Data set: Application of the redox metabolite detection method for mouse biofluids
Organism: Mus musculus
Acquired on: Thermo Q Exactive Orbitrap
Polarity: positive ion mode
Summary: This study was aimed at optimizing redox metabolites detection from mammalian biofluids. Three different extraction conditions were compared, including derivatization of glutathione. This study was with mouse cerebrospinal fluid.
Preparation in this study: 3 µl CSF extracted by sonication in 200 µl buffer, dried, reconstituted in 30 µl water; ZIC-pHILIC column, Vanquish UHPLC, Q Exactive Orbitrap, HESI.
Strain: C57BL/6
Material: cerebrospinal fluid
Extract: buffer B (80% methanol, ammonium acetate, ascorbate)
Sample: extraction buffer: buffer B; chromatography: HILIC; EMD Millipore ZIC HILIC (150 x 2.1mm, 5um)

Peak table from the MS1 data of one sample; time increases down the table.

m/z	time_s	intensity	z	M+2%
309.226	866	2.0e4	-	-
164.920	866	1.8e4	-	-
91.054	866	1.7e4	-	-
137.071	868	3.7e4	-	-
304.899	868	2.7e4	-	-
234.134	868	2.1e4	-	-
211.952	868	1.9e4	-	-
96.081	868	1.6e4	-	-
195.088	868	1.4e4	-	-
160.181	869	2.3e4	-	-
334.873	869	2.2e4	-	-
143.118	869	2.0e4	-	-
113.071	869	1.9e4	-	-
151.075	869	1.7e4	-	-
405.299	871	2.4e4	-	-
213.185	871	2.3e4	-	-
759.219	871	2.2e4	-	-
125.038	872	3.0e4	-	-
294.206	872	1.7e4	-	-
139.086	872	1.7e4	-	-
208.133	872	1.6e4	-	-
126.102	872	1.4e4	-	-
355.154	874	1.8e4	-	-
210.112	874	1.8e4	-	-
142.134	874	1.7e4	-	-
417.040	875	1.8e4	-	-
74.113	875	1.6e4	-	-
175.112	877	4.2e4	-	-
234.148	877	2.6e4	-	-
75.093	877	2.5e4	-	-
225.196	877	2.3e4	-	-
166.064	877	2.1e4	-	-
182.009	877	2.0e4	-	-
157.086	877	1.8e4	-	-
526.430	878	3.2e4	-	-
128.071	878	2.6e4	-	-
304.936	878	2.2e4	-	-
247.226	878	2.0e4	-	-
188.941	878	1.6e4	-	-
195.138	878	1.6e4	-	-
476.393	880	3.7e4	-	-
116.071	880	2.9e4	-	-
417.237	880	2.5e4	-	-
180.159	880	2.2e4	-	-
150.091	880	1.6e4	-	-
230.139	881	2.4e4	-	-
117.139	881	2.2e4	-	-
200.201	881	1.9e4	-	-
172.141	881	1.8e4	-	-
126.091	881	1.7e4	-	-
374.856	881	1.7e4	-	-
184.920	881	1.5e4	-	-
752.512	881	1.5e4	-	-
178.903	881	1.5e4	-	-
176.116	883	6.5e4	-	-
158.092	883	3.7e4	-	-
130.097	883	3.6e4	-	-
98.984	883	3.4e4	-	-
156.102	883	2.2e4	-	-
364.136	883	1.9e4	-	-
431.383	883	1.8e4	-	-
201.160	883	1.6e4	-	-
326.146	883	1.5e4	-	-
278.202	883	1.4e4	-	-
197.101	884	4.1e4	-	-
175.127	884	2.7e4	-	-
194.154	884	2.4e4	-	-
284.866	884	1.9e4	-	-
155.154	884	1.7e4	-	-
448.349	886	2.3e4	-	-
250.891	886	2.0e4	-	-
159.157	886	1.9e4	-	-
173.117	886	1.7e4	-	-
207.109	887	5.7e4	-	-
138.105	887	3.1e4	-	-
122.084	887	3.0e4	-	-
125.038	887	2.6e4	-	-
222.112	887	2.4e4	-	-
219.082	887	2.3e4	-	-
100.039	887	2.1e4	-	-
400.884	887	2.0e4	-	-
550.216	887	1.6e4	-	-
103.131	887	1.6e4	-	-
318.900	887	1.6e4	-	-
577.413	887	1.6e4	-	-
187.132	889	3.0e4	-	-
190.050	889	2.6e4	-	-
460.268	889	2.2e4	-	-
121.101	889	2.1e4	-	-
472.339	889	1.9e4	-	-
290.268	889	1.8e4	-	-
177.123	890	2.6e4	-	-
760.217	890	1.5e4	-	-
570.456	892	2.6e4	-	-
261.946	892	2.5e4	-	-
512.415	892	2.3e4	-	-
151.075	892	2.1e4	-	-
133.101	892	2.0e4	-	-
137.096	892	1.6e4	-	-
240.096	892	1.5e4	-	-
218.895	893	3.8e4	-	-
229.091	893	2.4e4	-	-
251.070	893	2.2e4	-	-
175.131	893	2.1e4	-	-
200.172	893	2.0e4	-	-
75.075	893	1.4e4	-	-
237.169	895	2.3e4	-	-
280.162	895	2.3e4	-	-
493.348	895	2.2e4	-	-
165.091	895	1.7e4	-	-
314.146	895	1.7e4	-	-
136.076	895	1.7e4	-	-
212.986	895	1.7e4	-	-
186.185	896	2.6e4	-	-
116.002	896	1.8e4	-	-
202.933	896	1.6e4	-	-
121.086	896	1.6e4	-	-
117.102	898	2.3e4	-	-
291.252	898	1.9e4	-	-
292.908	898	1.9e4	-	-
239.128	898	1.8e4	-	-
326.146	898	1.4e4	-	-
195.974	899	3.4e4	-	-
193.122	899	2.9e4	-	-
169.086	899	2.5e4	-	-
170.165	899	2.3e4	-	-
196.967	899	2.3e4	-	-
180.044	899	2.3e4	-	-
254.175	899	1.9e4	-	-
172.141	899	1.7e4	-	-
125.038	901	2.6e4	-	-
173.117	901	1.9e4	-	-
87.044	901	1.7e4	-	-
136.112	901	1.7e4	-	-
166.064	901	1.6e4	-	-
465.376	902	2.6e4	-	-
116.016	902	2.2e4	-	-
118.065	902	1.9e4	-	-
200.128	902	1.9e4	-	-
154.050	902	1.7e4	-	-
218.936	902	1.6e4	-	-
98.984	904	3.7e4	-	-
211.169	904	3.1e4	-	-
612.180	904	2.7e4	-	-
422.337	904	2.3e4	-	-
115.075	904	2.3e4	-	-
99.055	904	2.1e4	-	-
417.237	904	2.0e4	-	-
140.082	904	1.7e4	-	-
164.136	904	1.7e4	-	-
621.438	904	1.7e4	-	-
127.075	905	3.4e4	-	-
185.117	905	2.6e4	-	-
142.134	905	2.0e4	-	-
137.025	905	1.7e4	-	-
193.159	905	1.6e4	-	-
178.903	905	1.5e4	-	-
156.077	905	1.5e4	-	-
220.198	905	1.4e4	-	-
167.081	907	2.1e4	-	-
155.154	907	1.5e4	-	-
182.023	908	1.4e4	-	-
125.037	910	2.2e4	-	-
213.185	910	1.8e4	-	-
550.217	910	1.7e4	-	-
166.086	910	1.6e4	-	-
191.128	910	1.6e4	-	-
74.094	911	2.9e4	-	-
344.892	911	1.9e4	-	-
88.112	911	1.5e4	-	-
188.129	913	2.4e4	-	-
360.362	913	1.7e4	-	-
103.131	913	1.6e4	-	-
201.159	913	1.5e4	-	-
196.133	914	1.9e4	-	-
145.122	914	1.9e4	-	-
227.200	914	1.7e4	-	-
294.206	914	1.6e4	-	-
208.133	914	1.5e4	-	-
206.067	916	2.5e4	-	-
380.336	916	2.1e4	-	-
163.112	916	2.0e4	-	-
279.180	916	1.8e4	-	-
256.175	916	1.7e4	-	-
240.096	916	1.6e4	-	-
202.933	917	2.5e4	-	-
708.487	917	1.9e4	-	-
686.198	917	1.8e4	-	-
247.226	917	1.8e4	-	-
288.195	917	1.6e4	-	-
293.174	917	1.6e4	-	-
84.044	917	1.5e4	-	-
278.247	917	1.5e4	-	-
189.134	919	2.6e4	-	-
174.112	919	1.8e4	-	-
182.024	919	1.8e4	-	-
160.181	919	1.8e4	-	-
297.057	919	1.7e4	-	-
181.122	920	2.2e4	-	-
126.091	920	1.8e4	-	-
